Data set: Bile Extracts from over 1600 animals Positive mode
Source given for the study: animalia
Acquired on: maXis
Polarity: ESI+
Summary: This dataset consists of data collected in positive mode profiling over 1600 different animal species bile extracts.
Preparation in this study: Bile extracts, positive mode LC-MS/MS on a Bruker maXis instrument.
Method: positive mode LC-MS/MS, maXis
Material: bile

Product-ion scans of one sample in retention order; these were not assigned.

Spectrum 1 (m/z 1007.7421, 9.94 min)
Peak m/z,abundance
158.9617,4
226.9512,16
243.9483,5
270.9809,7
352.8803,3
362.8721,5
362.9180,4
377.1239,5
394.8829,4
395.1376,6
404.9124,4
430.9099,5
462.8731,4
799.4667,3
799.5190,3
800.4481,4
800.5026,3
824.5137,6
1003.6495,8
1004.6548,9
1005.6822,5
1007.7335,100

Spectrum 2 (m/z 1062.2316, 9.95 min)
Peak m/z,abundance
134.9969,5
158.9633,9
164.9170,6
223.0704,6
226.9520,47
241.0968,5
294.9368,6
301.0645,5
336.9266,5
355.0760,5
356.0743,7
357.0715,8
362.9253,17
429.1030,5
430.9016,10
542.2380,8
798.4805,18
800.4948,7
824.5085,14
826.5010,7
1059.7499,6
1062.2408,100

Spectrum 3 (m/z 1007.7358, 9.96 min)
Peak m/z,abundance
158.9651,5
164.9203,3
216.9265,3
226.9470,12
228.9511,4
306.9080,3
377.1311,3
430.9058,7
464.9141,3
530.8571,3
542.2466,3
798.4786,3
799.4861,5
800.4929,3
801.4989,4
804.4897,5
824.5186,5
825.5096,3
1003.6804,4
1004.6312,5
1004.6922,4
1007.7351,100

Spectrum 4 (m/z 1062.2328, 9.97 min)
Peak m/z,abundance
135.0016,7
200.9552,5
216.9175,6
226.9473,38
294.9301,14
299.0568,8
311.9351,5
355.0727,13
356.0622,7
357.0238,6
359.0414,6
362.9016,8
430.8782,5
447.1189,5
556.8423,4
588.5338,4
721.4216,6
798.4232,4
798.4902,10
824.4706,6
825.4988,6
1062.2333,100

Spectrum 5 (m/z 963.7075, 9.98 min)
Peak m/z,abundance
158.9631,2
200.9541,3
216.9258,3
226.9471,9
352.8919,4
354.8587,2
362.8498,2
362.9320,4
420.8522,2
420.8913,2
430.9221,2
542.2120,4
542.2533,10
543.2498,3
798.4811,2
824.3943,2
824.4992,21
825.5099,17
826.5123,8
827.5130,2
827.5428,2
963.7089,100

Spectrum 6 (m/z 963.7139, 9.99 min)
Peak m/z,abundance
158.9671,4
200.9508,2
216.9242,3
226.9508,13
270.9694,4
352.8839,2
362.9315,2
379.9366,1
420.8814,3
430.9123,1
542.2548,13
543.2665,4
545.2560,1
798.4893,1
824.5082,14
825.5204,12
826.4658,3
826.5208,7
827.5062,2
827.6080,1
828.5530,1
963.7162,100

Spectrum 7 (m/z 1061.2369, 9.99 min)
Peak m/z,abundance
158.9641,5
223.0692,5
226.9494,27
239.1070,5
299.0560,6
300.0645,6
355.0678,17
356.0701,4
357.0627,4
359.0293,10
372.1079,4
373.0777,4
374.0962,4
429.0801,8
498.8722,4
582.8867,4
799.4785,5
824.4553,4
824.5054,6
825.5042,4
826.4706,4
1061.2345,100

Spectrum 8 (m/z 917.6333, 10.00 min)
Peak m/z,abundance
200.9460,25
216.9194,17
226.9507,48
293.1892,9
310.2757,9
311.1194,11
333.0954,8
336.9240,12
351.1054,20
362.9193,9
369.0974,9
370.9300,9
494.2865,8
511.2890,8
857.5641,16
857.6121,12
858.6203,8
859.5856,8
914.5817,10
914.6868,12
915.6902,18
917.6312,100

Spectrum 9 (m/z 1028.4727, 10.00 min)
Peak m/z,abundance
135.0084,9
158.9629,13
216.9242,12
226.9525,51
270.9774,9
336.9233,7
362.9289,8
430.9156,7
474.9185,8
542.2491,13
543.2785,8
634.8759,8
798.4971,7
824.5094,100
824.5681,20
825.4628,29
825.5173,59
826.3447,7
826.4536,8
826.5054,15
826.5524,10
827.5919,8

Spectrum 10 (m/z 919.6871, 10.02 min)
Peak m/z,abundance
158.9696,2
200.9600,2
216.9276,2
226.9445,7
237.0843,1
241.0843,1
257.1197,2
261.1173,2
298.0219,1
305.0950,2
310.9429,2
315.0838,2
351.1037,5
361.1505,2
362.9273,2
420.8799,2
745.4824,2
805.4570,2
857.6411,2
917.4791,2
917.6347,12
919.6907,100

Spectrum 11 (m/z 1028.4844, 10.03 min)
Peak m/z,abundance
158.9620,11
216.9170,7
218.9272,9
226.9225,10
226.9512,36
270.9772,9
314.9982,7
362.9273,13
420.8919,8
430.9133,9
472.8791,7
542.1918,8
543.2686,12
556.8980,7
824.3419,7
824.4526,34
824.5131,100
825.4997,39
825.5333,43
826.4271,7
826.5099,18
827.5235,8

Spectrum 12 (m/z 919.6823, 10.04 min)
Peak m/z,abundance
135.0088,2
158.9676,2
218.9180,2
226.9516,8
259.0968,2
269.0794,2
270.9645,2
293.1032,2
305.0960,2
351.1066,6
352.1062,2
362.9248,4
378.9173,3
425.1953,2
510.2840,3
745.4974,2
859.6290,2
915.6583,2
917.5057,3
917.6317,14
917.7137,2
919.6842,100

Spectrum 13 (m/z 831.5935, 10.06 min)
Peak m/z,abundance
146.9609,5
158.9658,15
200.9497,9
216.9130,7
226.9491,63
227.9531,6
244.9706,7
267.0790,12
270.9879,6
285.0996,11
294.9444,6
299.0544,6
352.8466,5
352.8888,11
367.9778,6
391.2805,8
422.8607,5
488.8742,7
719.4697,19
720.4777,5
829.6082,5
831.5871,100

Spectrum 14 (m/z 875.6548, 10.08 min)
Peak m/z,abundance
146.9642,2
164.9967,2
176.0653,2
200.9518,4
226.9523,8
243.9425,2
270.9719,7
301.2148,2
315.0148,2
362.9126,2
384.8473,2
396.9007,2
404.9291,2
526.2618,2
627.5345,3
682.8828,2
749.4987,3
808.5884,3
810.5431,2
810.5834,4
811.4968,2
875.6578,100

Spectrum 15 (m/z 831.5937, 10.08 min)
Peak m/z,abundance
158.9661,5
200.9511,9
216.9227,11
218.9196,5
226.9519,32
270.9514,3
270.9811,4
284.9040,3
285.0976,5
294.9414,6
354.8946,5
362.9294,5
420.8757,4
430.9103,5
494.2740,7
526.2646,5
607.3409,5
719.4498,9
720.4500,5
721.4843,4
827.5232,5
831.5980,100

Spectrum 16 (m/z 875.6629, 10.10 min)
Peak m/z,abundance
158.9612,7
164.9976,3
200.9498,10
218.9201,4
226.9150,4
226.9476,17
228.9637,3
270.9789,12
295.9409,3
328.8987,3
378.9512,4
404.9262,6
464.9128,4
627.5396,4
751.5335,4
752.5299,4
810.5338,7
810.5995,4
872.6268,4
875.6623,100

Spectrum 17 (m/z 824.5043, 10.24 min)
Peak m/z,abundance
135.0033,6
216.9046,7
226.9525,24
227.9485,6
281.0002,5
297.0918,5
362.9127,8
391.2803,9
416.8807,7
420.8698,10
430.9124,5
523.4595,5
542.0251,5
542.2445,94
543.2500,34
544.2434,15
574.4774,5
685.4169,6
754.3675,6
754.4587,12
755.4783,12
824.5045,100

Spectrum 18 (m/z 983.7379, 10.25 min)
Peak m/z,abundance
134.9955,3
158.9175,2
158.9635,5
200.9490,7
226.9501,14
270.9772,6
336.9289,3
368.8401,3
371.2462,2
379.9130,3
380.9558,3
404.9136,6
406.9038,3
406.9306,2
430.9012,2
439.2202,3
510.2672,4
799.4917,3
816.4865,2
845.6003,5
856.6184,3
983.7358,100

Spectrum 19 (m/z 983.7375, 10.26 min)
Peak m/z,abundance
135.0031,2
158.9557,4
200.9551,4
216.9195,2
226.9512,10
270.9772,4
312.0382,3
328.9175,4
352.8986,2
354.9295,2
362.9183,3
507.2239,2
540.8644,2
556.8176,2
576.3849,2
583.8992,3
648.4374,2
798.3209,2
845.5647,2
845.6169,2
847.5977,3
983.7342,100

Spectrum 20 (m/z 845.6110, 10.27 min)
Peak m/z,abundance
135.0006,4
200.9523,6
207.1033,6
217.0881,4
226.9518,12
233.0769,4
235.1002,5
251.0873,3
279.0578,9
279.0840,13
280.0875,5
297.0946,27
298.0969,8
673.4598,7
730.5376,3
733.4883,10
734.4816,4
785.5830,7
786.5948,6
842.6420,13
843.6712,7
845.6089,100

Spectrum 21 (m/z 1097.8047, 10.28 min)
Peak m/z,abundance
158.9647,21
216.9204,7
226.9092,5
226.9518,51
294.9373,5
309.2788,7
328.9116,5
336.9233,6
362.9268,21
420.8738,12
430.9116,11
542.2396,5
626.8675,5
754.3953,5
755.4528,5
824.3909,6
824.4944,33
825.5002,24
826.5229,13
827.0717,5
830.5170,5
1097.8112,100

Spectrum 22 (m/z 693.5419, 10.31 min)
Peak m/z,abundance
158.9661,24
200.9502,14
216.8741,4
216.9256,21
218.9203,14
226.9528,57
227.9375,3
270.9813,4
294.9287,4
301.0092,4
352.9078,5
354.8876,5
409.2648,4
411.1587,4
411.2855,100
412.2307,4
412.2847,22
413.2958,7
691.5587,3
691.6164,5
693.5480,41

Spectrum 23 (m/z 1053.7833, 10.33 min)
Peak m/z,abundance
169.0759,3
200.9479,4
226.9528,20
270.9815,7
309.2661,4
336.9141,3
356.0756,3
362.9092,6
362.9351,4
371.1006,3
379.9210,5
395.1852,3
447.8952,4
556.8800,4
574.9697,3
640.8750,3
646.2683,3
693.4995,3
782.5663,5
846.6108,4
984.6775,3
1053.7815,100

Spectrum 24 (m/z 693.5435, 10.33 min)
Peak m/z,abundance
134.9915,7
158.9677,30
176.0279,5
200.9473,24
216.9213,54
218.9197,7
226.9520,80
227.9528,9
233.0834,5
270.9837,5
283.0072,5
336.8006,6
352.8954,15
354.9011,7
411.2024,6
411.2852,100
412.2830,22
418.9569,5
420.8939,6
510.2443,5
690.5698,7
693.5473,58

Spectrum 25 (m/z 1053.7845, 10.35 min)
Peak m/z,abundance
158.9599,7
226.9542,22
253.0743,4
256.9681,4
270.9731,4
294.9478,5
298.0973,4
309.2684,6
362.9359,9
378.9104,4
406.9431,7
429.0842,4
444.8180,4
484.9399,4
498.8739,4
566.9000,6
582.8751,4
585.8650,5
715.3025,4
925.3670,4
1053.7838,100

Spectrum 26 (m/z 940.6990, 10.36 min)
Peak m/z,abundance
135.0041,9
158.9680,13
200.9537,6
226.8973,5
226.9508,50
227.9518,4
260.9444,5
270.9757,13
294.9343,9
312.0298,6
336.9257,8
362.9260,12
374.1520,8
392.1751,5
393.1735,5
394.8824,6
430.8935,6
430.9215,6
472.9071,5
498.9095,7
806.5278,8
940.7036,100

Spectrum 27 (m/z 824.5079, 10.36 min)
Peak m/z,abundance
135.0050,15
158.9623,16
216.9172,9
226.9497,54
227.9526,6
265.9789,6
270.9453,7
297.0925,7
347.9146,6
352.8867,9
362.9303,7
526.2533,6
542.2498,62
543.2455,21
544.1650,6
544.2432,6
653.5479,6
693.5569,5
705.5831,6
754.4721,10
755.4786,6
824.5134,100

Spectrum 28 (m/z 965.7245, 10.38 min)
Peak m/z,abundance
158.9252,2
158.9671,6
200.9546,3
216.9258,4
226.9513,20
270.9790,2
284.9082,3
294.9421,3
310.2689,2
352.9009,2
354.9471,2
362.9221,2
411.2827,2
430.9118,2
543.2468,2
693.5356,4
824.5208,2
825.4959,3
826.4319,2
826.5168,3
830.4995,3
965.7331,100

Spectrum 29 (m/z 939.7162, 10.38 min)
Peak m/z,abundance
135.0011,14
158.9683,12
200.9492,26
216.9226,7
226.9516,83
270.9831,21
302.1713,9
328.8995,8
362.8803,8
362.9262,27
374.1433,13
392.1549,9
394.8652,13
404.9092,7
430.9174,17
447.8877,7
462.8573,8
667.4923,8
667.5265,8
768.5345,9
800.4943,8
939.7043,100

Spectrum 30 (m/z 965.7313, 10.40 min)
Peak m/z,abundance
134.9985,1
158.9612,2
216.9236,2
226.9527,10
294.9249,1
309.2794,1
352.8967,2
354.9002,1
362.9250,2
411.2924,1
420.8971,1
430.8880,1
430.9139,1
488.8628,1
693.5054,1
693.5502,2
694.5536,2
825.4916,1
826.4863,1
826.5804,1
830.5094,1
965.7303,100

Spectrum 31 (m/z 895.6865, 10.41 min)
Peak m/z,abundance
135.0056,6
158.9650,16
200.9505,8
216.9171,12
226.9535,44
270.9655,8
294.9335,5
352.8920,8
362.8797,7
362.9262,5
420.8771,12
422.8770,5
430.9014,6
542.2489,17
544.2579,5
824.4875,12
825.5226,11
826.5173,7
826.5934,7
827.5401,6
827.6913,5
895.6874,100

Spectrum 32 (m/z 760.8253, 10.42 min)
Peak m/z,abundance
135.0022,12
158.9635,16
184.0700,32
200.9512,11
216.9225,52
218.9247,18
226.9148,10
226.9492,100
270.9771,7
352.8984,13
362.9227,20
411.2767,25
412.2979,14
420.8844,10
535.3399,14
536.3284,7
647.4498,24
648.4548,8
693.4512,7
693.5411,30
694.5063,11
694.5428,12

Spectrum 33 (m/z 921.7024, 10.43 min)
Peak m/z,abundance
134.9974,3
146.9865,1
158.9415,1
158.9708,3
174.9518,2
200.9469,4
216.9294,2
226.9192,3
226.9516,12
244.9729,3
270.9738,3
294.9377,2
312.0165,1
380.9471,1
404.8862,2
430.9150,2
474.9353,1
498.8826,1
754.4323,2
798.4962,2
919.7177,1
921.7024,100

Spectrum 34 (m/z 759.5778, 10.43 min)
Peak m/z,abundance
153.0537,3
158.9673,3
184.0687,8
200.9565,5
216.9210,14
218.9247,3
226.9512,28
270.9738,3
294.9407,2
352.8787,2
352.9019,3
362.9158,4
411.2883,4
430.9260,3
535.3136,9
647.3582,4
647.4501,14
648.4531,11
649.4525,3
693.5429,9
694.5533,4
759.5754,100

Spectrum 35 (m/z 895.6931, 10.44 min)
Peak m/z,abundance
158.9629,19
216.9248,19
226.9085,10
226.9532,100
270.9791,7
352.8965,11
354.8713,7
362.9236,17
420.8827,19
422.8814,6
430.9113,8
437.1977,8
488.8796,8
542.2552,12
759.5901,14
760.5244,8
824.3800,7
824.5220,25
825.5056,16
826.5132,16
827.4606,7
827.5211,12

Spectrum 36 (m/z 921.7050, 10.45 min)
Peak m/z,abundance
135.0065,1
158.9683,1
200.9578,2
216.9231,1
226.9056,1
226.9498,5
244.9838,1
270.9715,1
294.9450,1
310.2847,1
310.9274,1
314.9893,1
336.9356,1
362.9146,1
378.9065,1
380.9489,1
430.9119,1
448.9479,1
575.4325,1
582.8776,1
919.6296,1
921.7025,100

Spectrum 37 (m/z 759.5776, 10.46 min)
Peak m/z,abundance
184.0726,5
200.9482,2
216.9237,6
218.9173,2
226.9485,11
228.9561,2
270.9757,2
294.9391,3
352.8938,2
362.9220,2
405.1893,2
411.2932,2
517.3189,2
535.3257,5
536.3234,2
647.3041,1
647.4437,17
648.4532,5
649.4606,1
693.4786,1
693.5211,2
759.5771,100

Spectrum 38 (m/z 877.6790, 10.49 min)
Peak m/z,abundance
135.0051,2
146.9834,3
158.9655,2
200.9574,3
218.9220,2
226.9517,9
265.9582,2
268.9190,2
270.9836,4
283.2579,2
315.0049,2
336.9272,10
338.9548,2
356.0568,1
437.1834,2
472.9014,3
749.4988,2
808.6033,2
810.6033,4
811.5480,2
811.5823,3
877.6730,100

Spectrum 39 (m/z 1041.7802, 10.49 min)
Peak m/z,abundance
158.9495,6
200.9613,6
216.9054,5
226.9513,44
227.9617,6
268.9534,5
270.9688,7
294.9261,12
362.8698,8
362.9283,41
422.8790,4
430.9155,61
472.9130,4
498.8903,14
530.7396,4
566.8973,14
634.8523,5
634.8984,6
702.8436,6
762.5612,4
839.6674,6
1041.7865,100

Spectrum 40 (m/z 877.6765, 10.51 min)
Peak m/z,abundance
135.0056,2
146.9665,1
146.9835,2
158.9667,2
200.9527,4
216.9159,1
226.9500,6
268.9327,1
270.9756,3
294.9365,2
336.9328,4
362.9344,1
404.9028,1
466.9018,1
605.5515,1
625.5430,1
751.5026,1
751.5419,2
810.5486,1
810.6083,2
812.5313,1
877.6771,100

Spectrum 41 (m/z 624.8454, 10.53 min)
Peak m/z,abundance
134.9881,4
158.9651,14
200.9542,10
216.9201,35
218.9176,6
226.9529,37
311.2883,8
329.9419,4
340.3575,4
352.9063,4
373.9623,4
393.9665,8
413.9270,5
415.9573,5
455.9976,6
477.9974,12
510.2960,5
540.0047,20
558.0059,7
621.9020,8
622.0322,100
623.0390,19

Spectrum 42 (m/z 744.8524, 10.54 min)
Peak m/z,abundance
134.8661,4
135.0018,26
158.9609,10
184.0634,9
200.9537,100
216.9283,11
226.9512,21
243.9403,5
244.0391,4
268.9358,5
269.0786,4
270.9738,36
271.9922,8
336.9278,33
338.9565,4
353.9170,4
404.9184,5
472.8892,4
498.8858,4

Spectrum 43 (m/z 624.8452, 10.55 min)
Peak m/z,abundance
135.0038,13
149.0174,7
158.9640,17
200.9483,8
216.9233,33
218.9202,9
226.9512,34
269.9288,4
311.2973,9
340.3485,12
352.9033,7
413.9957,5
415.9762,9
455.9834,6
475.9946,6
477.9836,22
510.2751,7
540.0203,9
557.9932,9
621.8918,8
622.0257,100
623.0350,34

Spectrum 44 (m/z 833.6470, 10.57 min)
Peak m/z,abundance
135.0026,7
146.9816,2
162.0529,3
200.9570,6
216.9277,3
218.9097,2
226.9531,27
270.9786,4
286.9705,2
294.9420,3
336.9408,2
354.8677,2
362.9320,5
430.8391,2
430.8943,3
526.2656,5
562.2677,2
651.5455,2
721.4368,2
830.5184,3
831.4597,2
833.6502,100

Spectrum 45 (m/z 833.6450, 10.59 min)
Peak m/z,abundance
96.0818,3
135.0018,3
146.9848,4
158.9611,6
175.0419,3
176.0662,3
200.9473,3
216.9260,4
226.9491,20
244.9784,4
262.8151,3
270.9262,3
270.9675,8
286.9725,5
356.0519,3
359.1865,3
362.9369,6
430.8889,3
494.2614,4
526.2291,3
526.2599,5
833.6552,100

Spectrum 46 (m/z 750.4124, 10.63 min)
Peak m/z,abundance
134.9999,9
158.9632,7
180.1799,3
184.0687,4
200.9545,7
216.9186,7
218.9136,5
226.9512,25
270.9805,19
430.8949,3
480.9787,3
616.5296,4
693.3250,4
709.1770,4
709.2258,3
709.3781,100
710.2394,3
710.3780,49
711.3766,54
712.2108,3
712.3783,21
750.4107,6

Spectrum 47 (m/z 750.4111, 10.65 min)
Peak m/z,abundance
135.0062,8
184.0630,3
200.9516,3
216.9259,6
226.9495,15
244.9783,3
270.9865,7
341.1946,3
352.8798,4
411.2891,3
616.5632,5
693.3430,4
709.2452,8
709.3820,100
710.3900,46
711.2144,4
711.2808,9
711.3813,57
712.2864,3
712.3484,11
712.4069,7
713.3904,3

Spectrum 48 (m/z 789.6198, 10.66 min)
Peak m/z,abundance
124.0907,5
135.0049,7
158.9596,8
162.0455,5
177.0504,4
184.0728,100
185.0799,12
200.9549,5
226.8957,5
226.9518,51
243.9388,5
244.9835,5
270.9695,8
271.9765,5
294.9404,4
310.9110,5
310.9309,5
311.9329,4
336.9177,5
362.9209,10
430.9205,7
789.6248,80

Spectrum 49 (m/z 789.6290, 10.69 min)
Peak m/z,abundance
135.0054,6
148.0011,4
158.9636,6
162.0571,6
184.0360,7
184.0759,100
200.9546,9
226.9484,40
243.9316,5
244.9628,6
244.9839,12
270.9812,14
312.0155,6
352.9034,5
379.9926,6
448.8687,4
448.9033,4
504.2824,5
515.7500,5
542.4879,5
709.3805,5
789.6249,77

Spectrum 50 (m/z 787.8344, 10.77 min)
Peak m/z,abundance
134.0252,5
135.0001,13
158.9637,25
176.0653,8
184.0731,100
185.0505,5
185.0735,8
200.9118,7
200.9526,13
216.9140,5
226.9476,54
242.9166,6
243.9440,11
244.9795,16
270.9682,20
294.9403,7
315.0005,6
336.9217,7
380.9590,8
430.9143,14
448.9366,6
649.5082,6

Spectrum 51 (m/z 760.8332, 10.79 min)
Peak m/z,abundance
124.9903,5
158.9643,26
184.0716,39
200.9525,21
202.9492,5
216.9224,28
218.9165,11
219.9735,5
226.9512,100
244.9713,7
251.0063,5
270.9664,16
294.9298,9
352.8959,10
362.9218,7
367.2548,5
404.7964,6
420.8861,10
446.9297,6
647.3762,7

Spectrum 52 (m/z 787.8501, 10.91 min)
Peak m/z,abundance
148.0059,6
158.9691,14
177.0749,5
184.0746,100
185.0737,8
186.0782,6
200.9465,13
216.9236,7
226.9522,59
228.9562,7
243.9463,10
244.9670,23
270.9341,6
270.9757,10
310.9471,7
312.0379,8
312.9380,6
336.9128,6
362.9427,7
447.9052,9
515.0205,7
753.6597,5

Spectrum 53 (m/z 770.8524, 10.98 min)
Peak m/z,abundance
158.9642,7
226.9503,100
227.9499,5
270.9800,2
294.9431,10
362.8727,3
362.9259,13
430.9060,4

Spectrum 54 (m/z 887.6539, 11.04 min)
Peak m/z,abundance
135.0037,6
158.9624,8
176.0354,6
202.9878,8
223.1313,6
226.9516,53
270.9677,19
284.9799,6
352.8993,7
362.9301,17
363.9260,9
416.9104,6
430.8539,6
624.7837,6
776.4986,7
817.5524,6
824.4895,12
843.7344,6
887.6575,100

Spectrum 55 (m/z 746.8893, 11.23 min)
Peak m/z,abundance
124.9894,5
133.9788,5
135.0018,35
158.9476,5
158.9672,11
177.0181,5
200.9035,7
200.9496,54
201.9481,6
226.9512,40
268.9386,6
269.9974,7
270.9754,100
271.9694,5
336.9257,23
362.9110,7
430.9253,5
472.9004,5
611.0062,5
709.3289,8
709.3943,11

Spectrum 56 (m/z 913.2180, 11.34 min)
Peak m/z,abundance
158.9672,11
216.9209,4
226.9492,28
240.0273,4
240.0921,7
270.9682,5
294.9340,5
301.0476,5
336.9248,6
359.0142,7
362.9187,9
380.9818,4
420.8753,4
430.0719,4
430.8904,4
431.0895,4
437.1740,4
566.8953,4
910.9825,6
911.0312,5
911.2198,88
913.2087,100

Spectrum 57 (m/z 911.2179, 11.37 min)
Peak m/z,abundance
158.9619,4
167.0527,4
225.0367,4
226.9492,30
239.0924,10
240.0947,6
299.0656,13
300.0563,7
301.0647,5
355.0677,8
356.0718,4
357.0722,4
358.0636,4
359.0316,8
360.0161,4
361.0374,5
362.9188,11
364.9272,5
429.0932,7
430.9187,8
431.0802,8
911.2189,100

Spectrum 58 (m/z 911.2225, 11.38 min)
Peak m/z,abundance
158.9667,5
167.0534,4
225.0437,3
226.9518,27
227.0453,3
239.0948,13
240.0844,4
299.0526,8
300.0640,4
300.9904,3
355.0737,10
356.0723,7
357.0673,3
359.0298,9
360.0290,4
361.0218,6
362.9209,6
429.0910,5
430.0809,4
430.9152,7
431.0754,5
911.2217,100

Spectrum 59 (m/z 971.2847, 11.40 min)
Peak m/z,abundance
158.9660,27
190.9473,4
216.8966,6
226.9510,100
270.9749,15
294.9421,11
360.2549,5
362.9292,53
365.1907,5
430.9199,58
498.8621,6
498.8956,9
566.8082,4
566.8524,6
566.8860,6
579.9508,5
835.6540,5
903.7261,5
903.7670,7
904.7648,7

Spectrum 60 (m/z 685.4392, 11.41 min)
Peak m/z,abundance
158.9692,6
226.9545,17
243.9434,4
247.2390,4
280.9987,4
314.2907,4
343.2226,6
362.9016,4
411.2072,6
685.4397,100

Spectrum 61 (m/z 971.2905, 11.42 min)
Peak m/z,abundance
158.9465,7
158.9667,6
226.9520,100
241.2060,5
270.9735,9
294.9403,12
362.9297,68
379.9019,6
430.8441,4
430.9194,28
431.9268,4
474.9458,7
498.9121,11
566.8871,12
627.5029,4
684.0200,4
746.8134,5
903.7358,9
904.7459,11
906.1833,4

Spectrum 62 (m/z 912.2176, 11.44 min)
Peak m/z,abundance
167.0551,3
226.9531,16
227.0453,4
239.0967,6
240.1001,3
242.0967,3
298.0308,3
299.0524,4
300.0704,4
301.0614,3
355.0637,6
356.0563,3
357.0637,4
359.0335,5
360.0251,4
362.0144,2
429.0860,3
430.0880,2
430.9124,4
431.0765,5
432.0947,2
912.2161,100

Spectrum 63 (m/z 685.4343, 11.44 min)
Peak m/z,abundance
148.0446,6
162.0501,7
226.9484,23
343.0276,7
343.2303,6
348.1850,5
442.0233,6
685.4361,100
